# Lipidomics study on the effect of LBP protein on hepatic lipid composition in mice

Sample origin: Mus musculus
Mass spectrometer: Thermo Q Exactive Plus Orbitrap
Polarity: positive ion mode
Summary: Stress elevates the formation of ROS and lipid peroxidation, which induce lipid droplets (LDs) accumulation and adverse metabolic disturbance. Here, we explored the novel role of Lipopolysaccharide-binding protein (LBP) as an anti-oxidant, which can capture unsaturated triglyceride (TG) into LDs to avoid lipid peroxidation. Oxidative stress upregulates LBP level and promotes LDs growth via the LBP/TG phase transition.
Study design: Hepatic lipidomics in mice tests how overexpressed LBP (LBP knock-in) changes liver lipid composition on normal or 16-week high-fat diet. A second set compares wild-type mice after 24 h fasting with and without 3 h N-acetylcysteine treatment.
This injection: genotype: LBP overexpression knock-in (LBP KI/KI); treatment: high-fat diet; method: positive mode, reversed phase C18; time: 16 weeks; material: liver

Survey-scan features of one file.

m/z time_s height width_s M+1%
284.2959 200 6.6e5 11 18
266.1739 200 3.9e5 9 13
209.1547 200 3.7e5 12 12
445.3763 200 3.4e5 11 30
362.3044 200 2.5e5 9 19
270.2439 200 2.4e5 12 -
406.2946 200 1.7e5 9 -
208.1706 200 1.1e5 11 -
793.6325 200 8.5e4 7 -
229.1811 200 8.1e4 9 -
424.2842 202 1.4e6 9 24
211.1703 202 3.9e5 12 15
244.1920 202 2.8e5 12 -
210.1863 202 2.3e5 11 -
368.3175 202 1.0e5 12 -
254.1739 202 7.4e4 8 -
271.2280 203 5.6e5 98 -
236.1631 203 2.1e5 11 -
266.1532 203 1.7e5 11 -
694.4692 203 1.1e5 12 39
214.1812 203 1.1e5 34 -
384.3642 205 2.3e5 11 34
298.3117 205 1.3e5 9 -
510.3947 210 1.2e5 11 -
538.3896 211 4.2e5 12 31
664.4597 213 8.4e4 27 -
758.5731 214 1.6e5 8 -
782.5733 214 1.3e5 6 -
806.5735 214 9.3e4 10 -
296.9722 214 7.5e4 165 -
466.3317 216 9.1e4 11 -
473.4337 217 4.7e5 12 31
444.3820 217 2.8e5 12 -
287.2229 217 1.1e5 14 -
408.3104 218 2.0e6 11 24
250.1790 218 1.5e6 11 13
244.1920 218 1.1e6 11 13
430.3662 218 1.0e6 12 23
424.2843 218 9.8e5 11 23
226.1814 218 3.9e5 12 12
